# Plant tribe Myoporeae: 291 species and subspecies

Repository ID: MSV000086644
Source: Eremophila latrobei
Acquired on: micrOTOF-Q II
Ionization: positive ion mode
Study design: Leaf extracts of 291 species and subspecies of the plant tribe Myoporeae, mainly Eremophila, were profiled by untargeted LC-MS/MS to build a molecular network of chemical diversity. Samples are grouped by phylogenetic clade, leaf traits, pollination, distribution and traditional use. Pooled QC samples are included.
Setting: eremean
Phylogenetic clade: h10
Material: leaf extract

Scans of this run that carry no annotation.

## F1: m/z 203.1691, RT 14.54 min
mz	Int.
67.0549	8
69.0705	5
79.0530	10
81.0690	17
91.0529	17
93.0708	12
95.0848	10
105.0692	100
106.0740	7
107.0847	7
109.1001	8
119.0843	38
121.1026	6
131.0827	7
133.1016	18
145.1000	10
147.1153	23
161.1343	5

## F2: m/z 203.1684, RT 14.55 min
mz	Int.
67.0526	7
69.0698	8
79.0551	7
81.0686	18
91.0542	17
93.0688	15
95.0854	16
105.0692	100
106.0724	9
107.0844	10
109.1000	11
119.0854	44
121.1021	7
131.0842	7
133.0989	20
145.1030	8
147.1162	21
161.1297	6

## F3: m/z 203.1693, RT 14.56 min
mz	Int.
67.0553	12
69.0686	9
79.0534	10
81.0704	20
91.0532	15
93.0684	19
95.0848	16
105.0690	100
106.0716	9
107.0848	9
109.1017	12
119.0854	43
121.0987	9
133.1007	15
145.1024	10
147.1160	23
159.1159	5
161.1304	11

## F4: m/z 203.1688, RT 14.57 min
mz	Int.
67.0541	10
69.0696	9
79.0531	9
81.0699	18
91.0542	20
93.0704	13
95.0851	21
105.0693	100
106.0722	14
107.0846	14
109.1017	12
119.0847	43
120.0904	8
131.0852	9
133.1008	17
145.1005	11
147.1158	19
161.1333	8

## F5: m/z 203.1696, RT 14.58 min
mz	Int.
67.0544	15
69.0684	13
79.0549	10
81.0701	21
91.0550	11
93.0690	19
95.0843	15
105.0696	100
106.0744	7
107.0863	9
109.1008	14
119.0853	47
121.1009	8
131.0860	7
133.1016	17
145.0990	9
147.1171	23
161.1319	9

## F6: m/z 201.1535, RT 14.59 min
mz	Int.
67.0548	12
69.0681	7
79.0534	10
81.0695	17
91.0543	12
93.0689	13
95.0859	9
105.0695	100
109.1009	9
117.0695	13
119.0843	32
121.0997	7
131.0822	9
133.0981	13
145.0997	31
147.1158	15
159.1172	6
161.1288	6

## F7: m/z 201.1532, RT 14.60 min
mz	Int.
67.0538	13
77.0385	8
79.0545	10
81.0714	16
91.0545	26
93.0695	9
95.0875	14
105.0702	100
107.0855	13
117.0697	9
119.0855	37
130.0763	9
131.0871	18
133.1040	14
145.0997	58
146.0993	11
147.1155	18
159.1142	18

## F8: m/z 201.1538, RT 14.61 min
mz	Int.
67.0515	10
79.0542	10
81.0692	24
91.0538	20
95.0841	13
105.0704	100
109.1024	13
117.0689	9
119.0853	34
130.0773	22
131.0863	14
133.1017	14
143.0819	16
145.1012	77
146.1032	12
147.1169	12
159.1172	21
160.1211	14

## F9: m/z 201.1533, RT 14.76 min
mz	Int.
79.0512	7
91.0543	6
105.0719	45
116.0712	5
117.0702	11
119.0819	10
129.0690	6
130.0790	10
131.0846	18
133.1037	5
143.0835	14
144.0931	5
145.0600	6
145.1013	100
146.1069	6
157.0993	7
159.1176	18
160.0898	5

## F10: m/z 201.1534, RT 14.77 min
mz	Int.
91.0515	15
105.0700	48
106.0747	8
117.0671	7
119.0853	12
121.0994	7
129.0699	7
130.0767	21
131.0882	23
133.1029	7
143.0868	18
144.0922	12
145.0661	6
145.1022	100
146.1041	13
157.1005	11
159.1157	25
160.0826	8

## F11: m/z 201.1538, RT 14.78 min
mz	Int.
91.0542	13
105.0704	37
107.0806	6
117.0705	13
119.0921	5
128.0610	6
129.0670	5
130.0816	17
131.0840	23
143.0857	22
144.0929	6
145.0652	9
145.1009	100
146.1073	13
157.1014	8
158.1045	7
159.1176	28
160.0845	9

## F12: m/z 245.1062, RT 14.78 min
mz	Int.
67.0516	13
79.0537	8
81.0320	34
81.0712	13
91.0545	26
95.0483	13
97.0285	8
105.0684	17
107.0866	48
108.0852	11
117.0699	14
119.0597	10
121.0627	17
128.0604	13
135.0814	100
136.0815	15
137.0573	9
143.0832	9

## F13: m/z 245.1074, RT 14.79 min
mz	Int.
67.0530	8
79.0554	15
81.0328	25
81.0708	8
91.0538	17
93.0658	7
95.0498	9
105.0699	8
107.0864	51
121.0652	14
129.0690	7
131.0843	7
135.0792	100
136.0829	9
137.0567	12
157.1044	9
163.0745	9
171.1142	6

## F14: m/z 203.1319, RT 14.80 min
mz	Int.
93.0700	16
105.0706	96
107.0845	16
117.0680	16
119.0462	26
119.0853	36
128.0597	17
131.0823	28
143.0865	64
144.0880	20
145.0645	40
145.0987	100
146.1051	22
149.1305	17
157.1008	26
159.0793	18
159.1171	27
160.0893	46

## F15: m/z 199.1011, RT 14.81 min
mz	Int.
91.0550	5
105.0691	30
107.0833	4
117.0697	15
128.0595	5
129.0747	4
130.0766	17
131.0854	13
142.0735	4
143.0864	10
144.0915	10
145.0999	100
153.0619	4
157.1089	5
158.1580	4
159.1178	12

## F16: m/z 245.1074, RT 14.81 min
mz	Int.
67.0535	5
79.0532	18
81.0332	24
81.0694	12
91.0549	16
95.0491	15
105.0685	11
107.0849	57
108.0877	6
109.0634	6
117.0701	12
121.0632	10
123.0430	8
129.0696	5
135.0795	100
136.0831	9
137.0599	8
163.0778	9

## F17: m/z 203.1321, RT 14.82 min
mz	Int.
91.0536	21
105.0700	90
119.0480	16
119.0847	38
128.0643	25
129.0659	17
130.0752	17
131.0847	28
133.1004	16
143.0871	100
145.0662	48
145.1006	55
146.1045	31
157.1027	38
159.0776	22
159.1161	42
160.0889	64
170.1088	18

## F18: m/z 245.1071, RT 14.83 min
mz	Int.
67.0528	6
79.0537	18
81.0332	28
81.0699	13
91.0538	13
93.0705	8
95.0495	16
105.0684	15
107.0852	70
109.0637	7
117.0712	12
121.0635	12
123.0447	7
129.0700	6
135.0801	100
136.0819	11
137.0596	10
163.0746	11

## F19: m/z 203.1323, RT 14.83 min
mz	Int.
105.0703	83
119.0506	14
119.0853	40
128.0611	30
129.0700	22
131.0853	31
142.0789	23
143.0843	100
144.0890	17
145.0648	56
145.0994	56
146.1038	23
147.0752	16
157.1003	36
159.0816	27
159.1135	37
160.0860	77
170.1098	21

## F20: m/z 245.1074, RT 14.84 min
mz	Int.
79.0537	18
81.0332	21
81.0699	14
91.0549	17
93.0689	5
95.0489	18
105.0697	13
107.0849	61
109.0649	6
117.0691	11
121.0642	11
129.0694	8
135.0805	100
136.0830	9
137.0595	10
146.0706	5
157.0985	6
163.0750	8

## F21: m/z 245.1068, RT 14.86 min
mz	Int.
69.0320	5
79.0538	14
81.0325	27
81.0694	12
91.0543	20
93.0707	7
95.0493	14
105.0701	12
107.0852	64
109.0648	5
117.0686	11
121.0648	11
123.0456	6
129.0674	8
135.0803	100
136.0819	7
137.0573	9
163.0736	10

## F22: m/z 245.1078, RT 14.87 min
mz	Int.
67.0563	6
79.0543	13
81.0328	34
81.0696	15
91.0550	16
93.0687	5
95.0495	17
105.0696	10
107.0854	67
109.0648	6
117.0678	15
121.0659	5
129.0702	9
135.0797	100
136.0852	9
137.0609	7
157.1011	5
163.0758	11

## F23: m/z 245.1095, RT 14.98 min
mz	Int.
79.0550	15
81.0330	18
81.0694	15
91.0566	13
95.0498	21
105.0721	10
107.0863	78
108.0889	7
115.0557	6
117.0703	10
123.0408	9
129.0707	7
135.0806	100
136.0832	7
143.0862	5
145.0631	5
146.0709	6
163.0714	14

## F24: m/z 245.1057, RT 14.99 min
mz	Int.
79.0538	10
81.0341	26
81.0686	11
91.0551	15
95.0479	15
105.0705	9
107.0841	66
109.0634	6
115.0495	5
117.0697	9
119.0846	5
121.0640	10
129.0677	6
135.0802	100
136.0821	11
137.0625	8
143.0877	5
163.0772	6

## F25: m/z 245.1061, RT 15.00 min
mz	Int.
67.0541	10
79.0525	24
81.0314	30
81.0695	22
82.0365	7
91.0536	28
93.0649	7
95.0489	23
105.0692	10
107.0848	76
108.0850	6
117.0705	13
121.0623	22
129.0686	10
135.0796	100
136.0821	13
137.0593	10
146.0760	9

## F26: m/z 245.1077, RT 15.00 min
mz	Int.
67.0530	7
79.0532	14
81.0330	22
81.0679	9
91.0536	20
95.0509	6
105.0706	15
107.0856	52
108.0877	7
111.0478	6
117.0706	14
121.0634	14
123.0435	8
133.0626	6
135.0799	100
137.0566	14
163.0746	9
199.1157	5

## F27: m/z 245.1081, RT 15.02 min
mz	Int.
79.0541	13
81.0360	19
81.0687	14
91.0548	23
95.0495	16
105.0690	32
107.0859	73
108.0937	9
117.0712	16
120.0540	8
123.0432	11
129.0671	8
135.0800	100
136.0862	12
137.0571	9
156.0991	8
163.0791	13
184.0879	7

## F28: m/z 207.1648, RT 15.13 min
mz	Int.
67.0537	11
69.0676	14
77.0395	8
79.0542	13
81.0697	25
83.0482	40
91.0546	15
93.0704	22
95.0854	15
105.0689	27
107.0866	18
109.0682	19
123.0792	100
124.0858	8
133.1027	25
147.1168	25
151.1130	8
164.1226	8

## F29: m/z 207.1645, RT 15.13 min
mz	Int.
69.0681	15
79.0550	18
81.0693	17
83.0488	32
91.0546	16
93.0730	10
95.0853	33
105.0711	16
107.0846	8
109.0634	19
109.0993	7
119.0850	15
121.1010	12
123.0800	100
124.0862	7
133.1009	13
147.1153	11
164.1160	7

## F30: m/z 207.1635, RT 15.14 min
mz	Int.
67.0539	7
69.0681	20
79.0537	9
81.0699	17
83.0493	24
91.0555	24
93.0715	13
95.0851	27
105.0681	24
107.0822	10
109.0644	13
109.1017	7
119.0896	8
123.0814	100
133.1015	11
147.1190	11
151.1103	8
164.1198	9

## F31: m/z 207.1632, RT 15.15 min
mz	Int.
67.0535	11
69.0702	17
79.0520	10
81.0691	27
83.0480	44
91.0532	20
93.0709	20
95.0854	29
105.0693	29
107.0836	15
109.0657	14
109.0985	10
121.1009	7
123.0800	100
133.1024	17
147.1157	14
151.1135	10
164.1152	11

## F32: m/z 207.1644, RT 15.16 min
mz	Int.
67.0546	12
69.0685	13
79.0521	8
81.0684	27
83.0488	37
93.0698	17
95.0859	28
97.0664	7
105.0697	23
107.0862	8
109.0672	14
109.1033	9
119.0866	15
123.0794	100
133.1017	15
137.0947	9
147.1178	11
151.1127	13

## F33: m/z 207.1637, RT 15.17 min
mz	Int.
67.0546	9
69.0692	18
81.0693	25
83.0488	32
91.0543	18
93.0685	17
95.0854	19
97.0650	6
105.0680	29
107.0832	18
109.0652	14
119.0855	9
121.0974	7
123.0795	100
124.0821	9
133.0996	15
147.1122	13
151.1121	14

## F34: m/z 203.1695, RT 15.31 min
mz	Int.
67.0539	8
69.0704	15
79.0541	7
81.0694	27
91.0543	25
93.0693	28
95.0839	19
105.0684	100
107.0846	18
109.1014	11
119.0845	43
120.0900	8
121.1007	11
131.0863	9
133.1004	28
145.0965	20
147.1157	25
160.1307	7

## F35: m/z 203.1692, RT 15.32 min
mz	Int.
67.0535	13
69.0680	10
77.0398	8
79.0533	15
81.0694	22
91.0536	17
93.0681	11
95.0848	24
105.0692	100
106.0747	10
107.0827	14
109.0996	12
119.0852	56
121.1002	9
131.0848	8
133.0995	22
147.1157	25
161.1319	11

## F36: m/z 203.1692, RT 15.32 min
mz	Int.
67.0531	14
69.0696	12
77.0390	7
79.0521	12
81.0696	16
91.0535	12
93.0707	13
95.0861	20
105.0691	100
106.0738	8
107.0857	11
109.1006	13
119.0851	36
121.1007	8
133.1004	26
145.1032	8
147.1176	16
161.1359	7

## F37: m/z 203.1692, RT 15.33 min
mz	Int.
67.0549	13
79.0534	12
81.0692	21
91.0538	23
93.0692	17
95.0868	18
105.0694	100
106.0726	15
107.0855	16
109.1009	16
119.0855	42
121.0984	10
133.1013	25
135.1131	5
145.0983	8
147.1143	31
148.1219	6
161.1311	9

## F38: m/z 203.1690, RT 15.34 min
mz	Int.
67.0550	6
69.0697	8
79.0527	13
81.0690	15
91.0544	18
93.0690	16
95.0844	20
105.0693	100
107.0843	9
109.0994	12
119.0840	37
120.0891	6
121.0999	10
131.0835	10
133.1008	22
145.1022	8
147.1146	26
161.1290	13

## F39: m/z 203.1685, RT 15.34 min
mz	Int.
67.0540	12
79.0532	14
81.0694	18
91.0544	21
93.0696	14
95.0855	21
105.0697	100
106.0744	10
107.0848	14
109.1024	10
119.0835	43
121.1004	9
133.1008	19
145.0978	10
147.1163	18
148.1199	7
160.1238	9
161.1298	6

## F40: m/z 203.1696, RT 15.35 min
mz	Int.
67.0542	11
69.0684	15
79.0532	10
81.0711	16
91.0551	16
93.0706	16
95.0863	12
105.0692	100
106.0728	6
107.0866	8
109.0999	10
117.0684	6
119.0834	36
121.0975	7
133.0988	22
145.1000	12
147.1178	23
161.1327	8

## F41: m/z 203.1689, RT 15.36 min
mz	Int.
67.0546	14
69.0686	10
77.0359	8
79.0532	12
81.0685	18
91.0534	17
93.0704	17
95.0856	23
105.0697	100
106.0726	7
109.1004	16
117.0683	8
119.0850	50
121.0977	8
131.0862	8
133.0994	29
145.0996	8
147.1161	21

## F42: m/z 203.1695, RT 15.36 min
mz	Int.
67.0550	8
69.0682	13
79.0513	7
81.0685	29
91.0534	25
93.0709	15
95.0849	23
105.0700	100
106.0745	10
107.0861	8
109.1007	16
119.0852	55
121.1010	8
131.0849	8
133.0990	25
145.0989	10
147.1143	31
161.1337	12

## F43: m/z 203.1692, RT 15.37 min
mz	Int.
67.0545	13
79.0530	8
81.0686	23
91.0548	23
93.0704	12
95.0869	22
105.0688	100
106.0731	8
107.0855	11
109.1015	16
119.0843	45
121.1026	8
131.0849	7
133.1004	31
134.1054	8
145.0982	10
147.1163	26
161.1295	10

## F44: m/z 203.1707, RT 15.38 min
mz	Int.
67.0527	17
69.0693	12
77.0375	7
79.0556	17
81.0696	26
91.0537	27
93.0693	19
95.0842	30
105.0694	100
106.0732	20
107.0844	11
109.1030	12
119.0843	43
121.1011	8
133.0991	33
145.0989	9
147.1177	28
161.1321	12

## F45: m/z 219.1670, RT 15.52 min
mz	Int.
81.0674	9
91.0543	5
95.0830	5
105.0688	6
107.0515	11
107.0809	7
109.1018	5
119.0869	9
121.0642	8
123.1140	6
135.0800	8
135.1144	6
147.1634	5
148.0860	5
149.0939	7
163.1102	100
164.1145	12
177.1311	5

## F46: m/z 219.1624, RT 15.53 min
mz	Int.
69.0723	5
91.0515	5
93.0689	7
95.0813	10
107.0468	10
107.0857	7
109.0674	5
117.0670	6
119.0845	14
121.0668	5
122.0722	5
135.0813	10
135.1137	8
147.1133	6
148.0835	5
148.1037	6
163.1117	100
164.1134	13

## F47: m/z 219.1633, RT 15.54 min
mz	Int.
81.0723	10
91.0517	13
105.0699	10
107.0474	27
109.0632	7
109.1092	7
117.0634	8
119.0832	10
121.0634	25
123.1100	8
133.1000	10
135.0790	11
135.1190	21
136.0795	7
145.0983	8
159.1220	9
163.1100	100
164.1141	10

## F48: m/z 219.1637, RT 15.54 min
mz	Int.
67.0521	8
79.0541	11
81.0686	9
93.0679	10
105.0718	8
107.0479	33
107.0848	12
119.0870	10
121.0634	22
121.0990	7
131.0867	7
135.0781	14
135.1185	8
144.0885	9
159.1175	6
163.1107	100
164.1147	16
217.1532	8

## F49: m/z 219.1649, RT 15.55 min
mz	Int.
67.0518	8
81.0710	16
91.0539	12
93.0750	8
95.0841	7
105.0702	8
107.0493	40
107.0880	10
109.0981	11
119.0850	10
121.0681	22
135.0798	8
135.1143	11
145.1001	7
149.0974	7
159.1170	12
163.1115	100
164.1104	20

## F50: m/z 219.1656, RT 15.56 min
mz	Int.
69.0684	19
79.0546	10
91.0559	10
93.0742	9
105.0675	10
107.0490	45
107.0825	16
109.1005	14
119.0869	15
121.0627	25
121.1015	9
135.0804	15
145.0995	13
147.1349	8
149.0925	9
159.1171	9
163.1106	100
164.1130	12

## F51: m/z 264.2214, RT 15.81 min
mz	Int.
60.0464	9
79.0520	6
81.0706	15
83.0486	10
83.0814	4
93.0706	17
94.0729	4
95.0871	7
97.0966	5
105.0689	4
107.0863	12
109.1023	8
121.1012	100
122.1031	8
135.1154	13
149.1304	19
167.0679	5
205.1963	10

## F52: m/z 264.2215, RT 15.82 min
mz	Int.
60.0420	10
69.0689	5
81.0691	33
83.0473	5
93.0692	24
94.0669	3
95.0858	6
97.1007	5
107.0853	9
109.1007	14
121.1012	100
122.1024	9
123.1146	5
135.1161	12
149.1331	29
150.1341	4
163.1481	3
205.1926	11

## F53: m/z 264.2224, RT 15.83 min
mz	Int.
60.0436	15
67.0516	3
69.0678	7
79.0532	4
81.0687	35
82.0696	3
93.0688	20
95.0845	7
97.1027	3
107.0862	10
109.1000	17
121.1006	100
122.1054	8
123.1187	3
135.1160	12
149.1304	26
163.1473	3
205.1936	9

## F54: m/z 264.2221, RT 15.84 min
mz	Int.
60.0443	10
69.0691	6
79.0544	4
81.0688	32
93.0701	14
95.0857	8
97.1003	3
107.0848	8
109.1006	11
121.1010	100
122.1037	9
123.1162	6
135.1184	7
149.1316	27
150.1337	4
163.1467	2
205.1966	10

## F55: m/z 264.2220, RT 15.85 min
mz	Int.
60.0442	11
69.0696	5
79.0523	4
81.0699	32
82.0724	3
83.0841	2
93.0697	19
95.0857	15
97.1009	4
107.0854	13
109.1035	10
121.1006	100
122.1041	9
123.1182	6
135.1178	9
149.1313	25
163.1532	3
205.1945	13

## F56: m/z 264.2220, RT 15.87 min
mz	Int.
60.0446	11
69.0696	6
79.0528	4
81.0693	27
83.0866	2
93.0702	19
95.0858	13
97.0999	2
107.0845	14
109.1009	9
121.1002	100
122.1031	8
123.1150	7
135.1165	8
149.1313	27
150.1334	4
205.1938	9

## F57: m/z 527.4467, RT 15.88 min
mz	Int.
60.0440	9
81.0707	4
95.0866	5
121.1030	11
135.1159	4
149.1281	9
150.1276	3
205.1942	100
206.2003	14
207.2003	4
264.2317	58
265.2319	7
265.2850	3

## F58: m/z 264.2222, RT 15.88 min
mz	Int.
60.0441	12
67.0520	2
69.0699	4
79.0540	4
81.0690	30
83.0841	2
93.0697	20
95.0852	13
97.0998	4
107.0840	13
109.1003	10
121.1007	100
122.1044	8
123.1173	7
135.1161	9
149.1328	24
163.1520	3
205.1932	9

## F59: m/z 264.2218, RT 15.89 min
mz	Int.
60.0444	11
69.0685	4
79.0567	3
81.0694	27
93.0695	18
95.0854	12
107.0851	12
109.1007	9
121.1006	100
122.1056	8
123.1163	7
135.1164	6
149.1319	24
150.1336	4
163.1474	3
205.1965	10
206.1962	2

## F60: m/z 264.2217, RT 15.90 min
mz	Int.
60.0441	13
69.0709	5
79.0542	4
81.0694	32
82.0728	3
93.0703	22
95.0848	11
107.0847	14
109.1010	11
111.1172	2
121.1007	100
122.1054	9
123.1144	7
135.1171	8
149.1319	22
150.1353	3
163.1503	2
205.1938	11

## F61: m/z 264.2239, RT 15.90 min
mz	Int.
60.0448	10
69.0699	5
79.0532	4
81.0696	29
83.0846	3
91.0555	2
93.0701	16
95.0861	10
107.0853	13
109.1010	12
121.1011	100
122.1045	8
123.1155	5
135.1165	8
149.1321	27
150.1347	3
163.1448	3
205.1942	11

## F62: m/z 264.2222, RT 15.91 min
mz	Int.
60.0452	12
69.0716	5
79.0541	4
81.0694	26
83.0835	3
93.0696	18
95.0864	13
97.1020	3
105.0670	2
107.0850	14
109.1008	11
121.1012	100
122.1050	8
123.1144	7
135.1167	10
149.1321	26
150.1354	2
205.1934	11

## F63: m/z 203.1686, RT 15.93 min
mz	Int.
67.0528	19
69.0695	44
79.0535	34
81.0687	55
91.0543	48
93.0692	73
95.0839	55
105.0688	100
107.0865	33
109.0983	30
119.0862	52
121.1009	60
131.0842	14
133.1014	37
145.0984	17
147.1176	47
148.1188	22
161.1319	14

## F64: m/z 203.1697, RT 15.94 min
mz	Int.
67.0541	20
69.0692	20
77.0361	16
79.0546	25
81.0694	39
91.0537	57
93.0701	34
95.0843	28
105.0700	100
107.0854	33
109.0992	27
119.0855	62
121.1005	34
133.0996	38
145.1042	11
147.1161	63
149.1307	10
161.1310	11

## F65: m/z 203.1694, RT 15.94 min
mz	Int.
67.0533	34
69.0681	20
79.0536	29
81.0682	23
91.0535	52
93.0711	31
95.0866	43
105.0691	100
106.0752	18
107.0850	23
109.0998	21
119.0869	52
120.0908	13
121.1014	37
131.0858	17
133.1007	34
147.1147	69
148.1213	13

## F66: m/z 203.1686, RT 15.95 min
mz	Int.
67.0535	23
69.0696	8
79.0529	21
81.0687	32
91.0551	35
93.0697	36
95.0854	26
105.0704	100
107.0850	32
109.0992	12
117.0685	6
119.0839	71
121.1013	25
131.0881	11
133.1016	30
134.1056	9
147.1155	48
161.1317	13

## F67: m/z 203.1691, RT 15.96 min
mz	Int.
67.0539	22
69.0677	14
77.0345	9
79.0536	22
81.0702	36
91.0551	59
93.0705	38
95.0850	36
105.0695	100
107.0836	24
109.0999	23
117.0721	15
119.0850	66
121.0991	18
131.0862	9
133.0990	36
147.1181	50
161.1348	13

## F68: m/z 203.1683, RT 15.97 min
mz	Int.
67.0539	20
69.0699	14
79.0526	24
81.0706	24
91.0549	49
93.0691	35
95.0864	33
105.0690	100
106.0718	13
107.0863	22
109.1005	21
117.0694	10
119.0850	86
121.0998	23
133.1003	33
147.1160	58
148.1183	10
161.1326	23

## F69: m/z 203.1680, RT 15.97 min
mz	Int.
67.0541	10
69.0693	7
79.0541	13
81.0704	30
91.0552	27
93.0701	23
95.0848	25
105.0706	100
106.0744	8
107.0852	24
109.1007	16
117.0679	10
119.0869	54
121.1028	21
131.0851	8
133.1015	23
147.1155	48
161.1317	11

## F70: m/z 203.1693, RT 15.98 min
mz	Int.
67.0557	15
79.0539	22
81.0697	21
91.0550	41
93.0720	19
95.0856	26
105.0701	100
107.0853	22
109.1003	24
117.0712	9
119.0854	71
120.0912	9
121.0995	16
131.0829	8
133.1015	30
145.0985	14
147.1160	46
161.1298	14

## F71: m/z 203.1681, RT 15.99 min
mz	Int.
67.0534	19
69.0719	9
77.0358	9
79.0543	20
81.0687	22
91.0544	45
93.0691	23
95.0858	23
105.0701	100
106.0757	9
107.0865	20
109.1010	17
117.0678	9
119.0845	80
120.0878	10
121.1016	18
133.1011	39
147.1161	47

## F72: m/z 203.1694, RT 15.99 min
mz	Int.
67.0546	15
69.0688	8
79.0541	9
81.0703	18
91.0545	35
93.0708	22
95.0862	29
105.0695	100
107.0847	20
109.1013	15
117.0722	6
119.0847	77
121.0999	16
133.1008	24
145.0987	12
147.1157	38
148.1200	7
161.1295	12

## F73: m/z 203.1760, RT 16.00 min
mz	Int.
67.0565	15
79.0532	14
81.0701	25
91.0555	36
93.0683	19
95.0859	24
105.0704	92
107.0851	12
109.1001	17
117.0723	8
119.0849	100
120.0904	7
121.0996	16
133.0995	28
134.1023	9
145.1006	13
146.1078	7
147.1167	26

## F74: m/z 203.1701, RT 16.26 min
mz	Int.
67.0544	31
69.0679	34
77.0416	9
79.0533	39
81.0690	87
91.0542	41
93.0696	100
95.0853	53
105.0694	72
107.0858	48
109.1014	29
119.0862	39
121.1003	93
123.1165	24
133.1030	14
135.1155	21
147.1194	10
149.1322	29
